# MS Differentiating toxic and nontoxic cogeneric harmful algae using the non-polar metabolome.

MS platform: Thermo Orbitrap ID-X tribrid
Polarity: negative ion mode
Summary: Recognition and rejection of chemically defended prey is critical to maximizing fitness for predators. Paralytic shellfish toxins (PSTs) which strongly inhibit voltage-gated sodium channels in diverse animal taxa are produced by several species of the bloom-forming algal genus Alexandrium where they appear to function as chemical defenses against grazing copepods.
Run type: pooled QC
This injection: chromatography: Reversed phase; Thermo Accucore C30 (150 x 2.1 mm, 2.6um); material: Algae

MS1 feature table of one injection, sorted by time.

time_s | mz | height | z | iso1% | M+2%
51 | 301.129 | 2.6e5 | - | - | -
51 | 489.235 | 2.6e5 | - | - | -
51 | 265.109 | 2.5e5 | - | - | -
51 | 429.177 | 2.5e5 | - | - | -
51 | 299.114 | 2.5e5 | - | - | -
51 | 352.140 | 2.3e5 | - | - | -
51 | 475.175 | 2.3e5 | - | - | -
51 | 385.150 | 2.2e5 | - | - | -
51 | 563.262 | 2.2e5 | - | - | -
51 | 431.185 | 2.2e5 | - | - | -
51 | 537.248 | 2.1e5 | - | - | -
51 | 577.242 | 2.1e5 | - | - | -
51 | 497.335 | 1.9e5 | - | - | -
51 | 565.242 | 1.9e5 | - | - | -
51 | 467.170 | 1.9e5 | - | - | -
51 | 571.201 | 1.8e5 | - | - | -
51 | 209.834 | 1.8e5 | - | - | -
51 | 227.060 | 1.7e5 | - | - | -
51 | 427.159 | 1.7e5 | - | - | -
51 | 199.098 | 1.7e5 | - | - | -
51 | 437.177 | 1.6e5 | - | - | -
51 | 481.203 | 1.5e5 | - | - | -
52 | 329.161 | 5.4e5 | - | - | -
52 | 345.155 | 4.4e5 | - | - | -
52 | 243.124 | 4.1e5 | - | - | -
52 | 689.404 | 3.8e5 | - | - | -
52 | 507.238 | 3.3e5 | - | - | -
52 | 509.165 | 3.3e5 | - | - | -
52 | 419.184 | 3.1e5 | - | - | -
52 | 273.135 | 2.9e5 | - | - | -
52 | 473.203 | 2.7e5 | - | - | -
52 | 269.140 | 2.6e5 | - | - | -
52 | 543.246 | 2.6e5 | - | - | -
52 | 339.145 | 2.6e5 | - | - | -
52 | 285.135 | 2.5e5 | - | - | -
52 | 241.108 | 2.5e5 | - | - | -
52 | 475.211 | 2.5e5 | - | - | -
52 | 435.216 | 2.5e5 | - | - | -
52 | 367.176 | 2.4e5 | - | - | -
52 | 483.186 | 2.4e5 | - | - | -
52 | 303.109 | 2.3e5 | - | - | -
52 | 433.208 | 2.2e5 | - | - | -
52 | 215.093 | 2.2e5 | - | - | -
52 | 409.200 | 2.2e5 | - | - | -
52 | 513.160 | 2.2e5 | - | - | -
52 | 419.192 | 2.1e5 | - | - | -
52 | 533.262 | 2.1e5 | - | - | -
52 | 381.168 | 2.1e5 | - | - | -
52 | 195.103 | 2.1e5 | - | - | -
52 | 391.134 | 2.0e5 | - | - | -
52 | 547.233 | 1.9e5 | - | - | -
52 | 499.219 | 1.9e5 | - | - | -
52 | 491.243 | 1.9e5 | - | - | -
52 | 157.862 | 1.9e5 | - | - | -
52 | 257.820 | 1.5e5 | - | - | -
52 | 481.209 | 1.5e5 | - | - | -
52 | 371.171 | 5.4e5 | - | - | -
52 | 283.155 | 4.0e5 | - | - | -
52 | 431.148 | 3.7e5 | - | - | -
52 | 309.135 | 3.5e5 | - | - | -
52 | 288.937 | 3.2e5 | - | - | -
52 | 383.171 | 3.2e5 | - | - | -
52 | 461.240 | 2.8e5 | - | - | -
52 | 355.140 | 2.5e5 | - | - | -
52 | 545.262 | 2.5e5 | - | - | -
52 | 311.114 | 2.4e5 | - | - | -
52 | 239.761 | 2.3e5 | - | - | -
52 | 643.398 | 2.1e5 | - | - | -
52 | 509.217 | 2.1e5 | - | - | -
52 | 321.147 | 2.0e5 | - | - | -
52 | 389.174 | 1.8e5 | - | - | -
52 | 243.756 | 1.8e5 | - | - | -
52 | 281.140 | 1.8e5 | - | - | -
52 | 241.759 | 1.7e5 | - | - | -
52 | 259.156 | 1.6e5 | - | - | -
53 | 429.213 | 5.1e5 | - | - | -
53 | 415.198 | 4.7e5 | - | - | -
53 | 341.160 | 4.0e5 | - | - | -
53 | 259.119 | 4.0e5 | - | - | -
53 | 201.113 | 3.7e5 | - | - | -
53 | 445.208 | 3.6e5 | - | - | -
53 | 377.173 | 3.5e5 | - | - | -
53 | 505.222 | 3.3e5 | - | - | -
53 | 465.227 | 2.8e5 | - | - | -
53 | 391.189 | 2.6e5 | - | - | -
53 | 337.166 | 2.4e5 | - | - | -
53 | 527.213 | 2.3e5 | - | - | -
53 | 453.190 | 2.3e5 | - | - | -
53 | 527.251 | 2.3e5 | - | - | -
53 | 397.112 | 2.0e5 | - | - | -
53 | 409.181 | 1.9e5 | - | - | -
53 | 403.161 | 1.9e5 | - | - | -
53 | 289.130 | 1.9e5 | - | - | -
53 | 437.218 | 1.9e5 | - | - | -
53 | 331.095 | 1.8e5 | - | - | -
53 | 415.153 | 1.7e5 | - | - | -
53 | 227.093 | 1.7e5 | - | - | -
53 | 517.230 | 1.7e5 | - | - | -
53 | 489.227 | 1.7e5 | - | - | -
53 | 319.155 | 1.5e5 | - | - | -
53 | 409.223 | 1.5e5 | - | - | -
53 | 501.192 | 1.5e5 | - | - | -
53 | 359.171 | 4.7e5 | - | - | -
53 | 313.166 | 4.7e5 | - | - | -
53 | 473.240 | 4.6e5 | - | - | -
53 | 373.150 | 4.2e5 | - | - | -
53 | 373.187 | 4.1e5 | - | - | -
53 | 397.187 | 3.8e5 | - | - | -
53 | 355.176 | 3.4e5 | - | - | -
53 | 415.161 | 3.2e5 | - | - | -
53 | 331.176 | 3.1e5 | - | - | -
53 | 541.267 | 2.8e5 | - | - | -
53 | 477.235 | 2.7e5 | - | - | -
53 | 389.182 | 2.6e5 | - | - | -
53 | 375.166 | 2.6e5 | - | - | -
53 | 447.224 | 2.5e5 | - | - | -
53 | 503.251 | 2.5e5 | - | - | -
53 | 269.104 | 2.5e5 | - | - | -
53 | 441.177 | 2.4e5 | - | - | -
53 | 741.349 | 2.4e5 | - | - | -
53 | 535.233 | 2.3e5 | - | - | -
53 | 533.217 | 2.2e5 | - | - | -
53 | 267.124 | 2.1e5 | - | - | -
53 | 425.182 | 2.1e5 | - | - | -
53 | 323.150 | 2.0e5 | - | - | -
53 | 459.180 | 2.0e5 | - | - | -
53 | 569.260 | 1.9e5 | - | - | -
53 | 279.124 | 1.9e5 | - | - | -
53 | 375.202 | 1.8e5 | - | - | -
53 | 521.253 | 1.7e5 | - | - | -
53 | 411.166 | 1.7e5 | - | - | -
53 | 447.188 | 1.7e5 | - | - | -
53 | 273.125 | 1.6e5 | - | - | -
53 | 405.213 | 1.6e5 | - | - | -
53 | 1009.705 | 1.6e5 | - | - | -
53 | 229.108 | 1.5e5 | - | - | -
54 | 653.427 | 5.8e5 | 1 | 36 | -
54 | 401.182 | 5.6e5 | - | - | -
54 | 357.192 | 5.4e5 | 1 | 21 | -
54 | 459.224 | 5.3e5 | - | - | -
54 | 311.150 | 4.2e5 | - | - | -
54 | 415.234 | 3.8e5 | - | - | -
54 | 387.166 | 3.8e5 | - | - | -
54 | 315.181 | 3.6e5 | - | - | -
54 | 475.219 | 3.6e5 | - | - | -
54 | 353.160 | 3.4e5 | - | - | -
54 | 501.235 | 3.2e5 | - | - | -
54 | 457.208 | 3.1e5 | - | - | -
54 | 301.166 | 3.0e5 | - | - | -
54 | 359.150 | 2.8e5 | - | - | -
54 | 529.267 | 2.7e5 | - | - | -
54 | 411.203 | 2.5e5 | - | - | -
54 | 339.181 | 2.4e5 | - | - | -
54 | 559.275 | 2.4e5 | - | - | -
54 | 421.200 | 2.3e5 | - | - | -
54 | 475.256 | 2.2e5 | - | - | -
54 | 253.145 | 2.1e5 | - | - | -
54 | 557.296 | 2.0e5 | - | - | -
54 | 329.197 | 1.9e5 | - | - | -
54 | 453.250 | 1.9e5 | - | - | -
54 | 466.194 | 1.8e5 | - | - | -
54 | 497.240 | 1.7e5 | - | - | -
54 | 379.189 | 1.7e5 | - | - | -
54 | 323.186 | 1.6e5 | - | - | -
54 | 239.129 | 1.5e5 | - | - | -
54 | 535.269 | 1.2e5 | - | - | -
54 | 385.187 | 5.9e5 | - | - | -
54 | 343.176 | 5.8e5 | - | - | -
54 | 242.177 | 5.4e5 | - | - | -
54 | 371.207 | 5.2e5 | - | - | -
54 | 285.171 | 4.7e5 | - | - | -
54 | 327.181 | 4.7e5 | - | - | -
54 | 387.202 | 4.5e5 | - | - | -
54 | 413.218 | 4.5e5 | - | - | -
54 | 163.840 | 4.5e5 | - | - | -
54 | 661.338 | 4.5e5 | - | - | -
54 | 299.150 | 4.3e5 | - | - | -
54 | 165.837 | 4.3e5 | - | - | -
54 | 413.182 | 4.2e5 | - | - | -
54 | 369.192 | 4.2e5 | - | - | -
54 | 417.213 | 3.8e5 | - | - | -
54 | 445.245 | 3.6e5 | - | - | -
54 | 485.240 | 3.2e5 | - | - | -
54 | 515.251 | 3.2e5 | - | - | -
54 | 471.224 | 3.2e5 | - | - | -
54 | 227.129 | 3.2e5 | - | - | -
54 | 513.272 | 3.2e5 | - | - | -
54 | 425.218 | 2.9e5 | - | - | -
54 | 367.212 | 2.9e5 | - | - | -
54 | 215.129 | 2.8e5 | - | - | -
54 | 573.291 | 2.8e5 | - | - | -
54 | 469.245 | 2.7e5 | - | - | -
54 | 325.166 | 2.7e5 | - | - | -
54 | 431.229 | 2.7e5 | - | - | -
54 | 271.156 | 2.6e5 | - | - | -
54 | 499.256 | 2.5e5 | - | - | -
54 | 531.246 | 2.5e5 | - | - | -
54 | 293.140 | 2.5e5 | - | - | -
54 | 477.227 | 2.4e5 | - | - | -
54 | 513.235 | 2.4e5 | - | - | -
54 | 209.085 | 2.4e5 | - | - | -
54 | 447.216 | 2.3e5 | - | - | -
54 | 723.339 | 2.3e5 | - | - | -
54 | 359.207 | 2.3e5 | - | - | -
54 | 439.174 | 2.3e5 | - | - | -
54 | 483.224 | 2.3e5 | - | - | -
54 | 529.230 | 2.2e5 | - | - | -
54 | 395.171 | 2.1e5 | - | - | -
54 | 461.203 | 2.1e5 | - | - | -
54 | 555.280 | 2.1e5 | - | - | -
54 | 473.276 | 2.1e5 | - | - | -
54 | 381.155 | 2.0e5 | - | - | -
54 | 583.312 | 2.0e5 | - | - | -
54 | 601.286 | 2.0e5 | - | - | -
54 | 405.205 | 1.9e5 | - | - | -
54 | 449.232 | 1.9e5 | - | - | -
54 | 467.229 | 1.9e5 | - | - | -
54 | 531.282 | 1.9e5 | - | - | -
54 | 751.339 | 1.8e5 | - | - | -
54 | 495.261 | 1.8e5 | - | - | -
54 | 345.191 | 1.8e5 | - | - | -
54 | 389.218 | 1.8e5 | - | - | -
54 | 503.287 | 1.8e5 | - | - | -
54 | 453.213 | 1.8e5 | - | - | -
54 | 351.145 | 1.7e5 | - | - | -
54 | 225.113 | 1.7e5 | - | - | -
54 | 601.323 | 1.7e5 | - | - | -
54 | 495.238 | 1.6e5 | - | - | -
54 | 423.203 | 1.6e5 | - | - | -
54 | 275.114 | 1.6e5 | - | - | -
54 | 255.823 | 1.6e5 | - | - | -
54 | 489.271 | 1.6e5 | - | - | -
54 | 613.323 | 1.6e5 | - | - | -
54 | 493.258 | 1.6e5 | - | - | -
54 | 431.171 | 1.5e5 | - | - | -
54 | 561.291 | 1.4e5 | - | - | -
54 | 617.317 | 1.4e5 | - | - | -
54 | 365.160 | 1.3e5 | - | - | -
54 | 572.279 | 1.3e5 | - | - | -
54 | 1079.747 | 1.3e5 | - | - | -
54 | 473.196 | 1.3e5 | - | - | -
55 | 174.956 | 6.5e5 | - | - | -
55 | 399.166 | 4.7e5 | - | - | -
55 | 297.171 | 4.0e5 | - | - | -
55 | 401.218 | 4.0e5 | - | - | -
55 | 427.234 | 3.9e5 | - | - | -
55 | 441.213 | 3.8e5 | - | - | -
55 | 399.202 | 3.7e5 | - | - | -
55 | 229.145 | 3.5e5 | - | - | -
55 | 517.267 | 3.4e5 | - | - | -
55 | 455.229 | 3.2e5 | - | - | -
55 | 501.271 | 3.1e5 | - | - | -
55 | 709.359 | 3.0e5 | - | - | -
55 | 497.276 | 2.2e5 | - | - | -
55 | 557.260 | 2.2e5 | - | - | -
55 | 519.238 | 2.2e5 | - | - | -
55 | 459.260 | 2.1e5 | - | - | -
55 | 585.291 | 2.0e5 | - | - | -
55 | 381.192 | 2.0e5 | - | - | -
55 | 439.198 | 1.9e5 | - | - | -
55 | 533.254 | 1.7e5 | - | - | -
55 | 295.155 | 1.7e5 | - | - | -
55 | 599.307 | 1.6e5 | - | - | -
55 | 309.171 | 1.6e5 | - | - | -
55 | 583.276 | 1.6e5 | - | - | -
55 | 273.171 | 1.5e5 | - | - | -
55 | 545.298 | 1.5e5 | - | - | -
55 | 613.286 | 1.4e5 | - | - | -
55 | 241.145 | 5.0e5 | - | - | -
55 | 443.229 | 4.4e5 | - | - | -
55 | 487.256 | 3.4e5 | - | - | -
55 | 587.270 | 2.9e5 | - | - | -
55 | 543.282 | 2.7e5 | - | - | -
55 | 725.354 | 2.3e5 | - | - | -
55 | 511.256 | 2.1e5 | - | - | -
55 | 395.208 | 1.7e5 | - | - | -
55 | 587.307 | 1.6e5 | - | - | -
55 | 409.187 | 1.6e5 | - | - | -
55 | 321.171 | 1.5e5 | - | - | -
56 | 311.187 | 6.5e5 | - | - | -
56 | 471.261 | 3.2e5 | 1 | 34 | -
56 | 385.166 | 3.2e5 | - | - | -
56 | 353.197 | 2.0e5 | - | - | -
56 | 1116.709 | 1.7e5 | - | - | -
56 | 386.226 | 1.2e5 | - | - | -
56 | 341.197 | 5.4e5 | 1 | 21 | -
56 | 255.161 | 4.9e5 | - | - | -
56 | 383.207 | 3.8e5 | - | - | -
56 | 397.223 | 3.7e5 | - | - | -
56 | 571.275 | 3.4e5 | - | - | -
56 | 707.344 | 3.4e5 | 1 | 44 | -
56 | 381.228 | 2.9e5 | - | - | -
56 | 483.261 | 2.3e5 | - | - | -
56 | 439.234 | 2.2e5 | - | - | -
56 | 541.303 | 2.1e5 | - | - | -
56 | 525.272 | 1.6e5 | - | - | -
56 | 337.202 | 1.4e5 | - | - | -
56 | 363.194 | 1.4e5 | - | - | -
56 | 631.333 | 1.3e5 | - | - | -
56 | 539.251 | 1.1e5 | - | - | -
57 | 449.150 | 7.1e5 | 1 | 26 | -
57 | 221.082 | 4.7e5 | - | - | -
57 | 589.286 | 2.3e5 | - | - | -
57 | 629.318 | 1.4e5 | - | - | -
57 | 345.228 | 1.3e5 | - | - | -
57 | 451.234 | 1.2e5 | - | - | -
58 | 350.126 | 6.3e5 | 1 | 22 | -
58 | 429.250 | 4.0e5 | - | - | -
58 | 457.245 | 3.5e5 | - | - | -
58 | 269.122 | 2.9e5 | - | - | -
58 | 387.185 | 2.4e5 | - | - | -
58 | 571.312 | 2.0e5 | - | - | -
58 | 615.302 | 1.7e5 | - | - | -
58 | 688.326 | 1.6e5 | - | - | -
58 | 585.328 | 1.6e5 | - | - | -
58 | 423.239 | 1.5e5 | - | - | -
58 | 285.117 | 1.2e5 | - | - | -
58 | 173.926 | 1.2e5 | - | - | -
58 | 428.237 | 1.2e5 | - | - | -
58 | 735.344 | 1.2e5 | - | - | -
58 | 701.174 | 1.2e5 | - | - | -
58 | 587.343 | 1.1e5 | - | - | -
58 | 399.239 | 4.7e5 | 1 | 23 | -
58 | 441.250 | 3.5e5 | - | - | -
58 | 160.976 | 2.5e5 | - | - | -
58 | 515.287 | 2.4e5 | - | - | -
58 | 527.287 | 2.2e5 | - | - | -
58 | 213.150 | 2.0e5 | - | - | -
58 | 326.205 | 1.4e5 | - | - | -
58 | 263.129 | 1.4e5 | - | - | -
58 | 465.250 | 1.3e5 | - | - | -
58 | 574.350 | 1.1e5 | - | - | -
59 | 313.202 | 6.3e5 | - | - | -
59 | 355.212 | 5.2e5 | 1 | 22 | -
59 | 385.223 | 4.5e5 | - | - | -
59 | 343.212 | 3.8e5 | - | - | -
59 | 411.239 | 3.3e5 | - | - | -
59 | 529.303 | 2.2e5 | - | - | -
59 | 401.254 | 2.1e5 | - | - | -
59 | 695.465 | 1.5e5 | - | - | -
59 | 387.239 | 1.4e5 | - | - | -
59 | 597.328 | 1.3e5 | - | - | -
59 | 684.327 | 1.2e5 | - | - | -
59 | 444.269 | 1.1e5 | - | - | -
59 | 719.406 | 5.5e5 | - | - | -
59 | 213.056 | 3.5e5 | - | - | -
59 | 159.975 | 2.8e5 | - | - | -
59 | 249.153 | 2.5e5 | - | - | -
59 | 672.269 | 1.9e5 | - | - | -
59 | 555.317 | 1.5e5 | - | - | -
59 | 235.134 | 1.4e5 | - | - | -
59 | 539.287 | 1.4e5 | - | - | -
60 | 269.176 | 6.1e5 | - | - | -
60 | 683.429 | 6.0e5 | - | - | -
60 | 243.161 | 4.6e5 | - | - | -
60 | 721.403 | 4.2e5 | 1 | 36 | 19
60 | 589.334 | 3.5e5 | 1 | 30 | -
60 | 395.244 | 1.9e5 | - | - | -
60 | 467.266 | 1.5e5 | - | - | -
60 | 1127.723 | 1.4e5 | - | - | -
60 | 599.343 | 1.3e5 | - | - | -
60 | 391.180 | 1.3e5 | - | - | -
60 | 481.245 | 1.3e5 | - | - | -
60 | 1596.040 | 1.2e5 | 1 | 111 | -
60 | 305.176 | 1.2e5 | - | - | -
60 | 357.228 | 4.3e5 | 1 | 29 | -
60 | 462.964 | 3.5e5 | - | - | -
60 | 373.223 | 3.2e5 | - | - | -
60 | 328.221 | 1.8e5 | - | - | -
60 | 685.426 | 1.7e5 | 1 | 59 | -
60 | 1093.763 | 1.4e5 | 1 | 78 | -
60 | 1101.708 | 1.4e5 | - | - | -
60 | 553.303 | 1.3e5 | - | - | -
61 | 281.176 | 3.1e5 | - | - | -
61 | 425.255 | 2.9e5 | - | - | -
61 | 359.126 | 2.2e5 | - | - | -
61 | 720.410 | 2.2e5 | - | - | -
61 | 688.327 | 2.0e5 | - | - | -
61 | 511.292 | 1.9e5 | - | - | -
61 | 632.365 | 1.8e5 | - | - | -
61 | 1017.507 | 1.3e5 | - | - | -
61 | 431.265 | 1.3e5 | - | - | -
61 | 339.217 | 6.4e5 | 1 | 22 | -
61 | 694.462 | 5.8e5 | - | - | -
61 | 383.244 | 4.7e5 | 1 | 24 | -
61 | 487.292 | 1.8e5 | - | - | -
61 | 501.308 | 1.4e5 | - | - | -
61 | 623.363 | 1.1e5 | - | - | -
62 | 443.265 | 3.1e5 | - | - | -
62 | 371.244 | 2.9e5 | - | - | -
62 | 301.202 | 2.5e5 | - | - | -
62 | 684.433 | 2.2e5 | - | - | -
62 | 351.181 | 1.8e5 | - | - | -
62 | 173.435 | 1.6e5 | - | - | -
62 | 191.108 | 1.5e5 | - | - | -
62 | 297.125 | 1.5e5 | - | - | -
62 | 1079.747 | 1.3e5 | - | - | -
62 | 182.987 | 1.2e5 | - | - | -
62 | 287.223 | 1.1e5 | - | - | -
63 | 285.207 | 6.9e5 | 1 | 21 | -
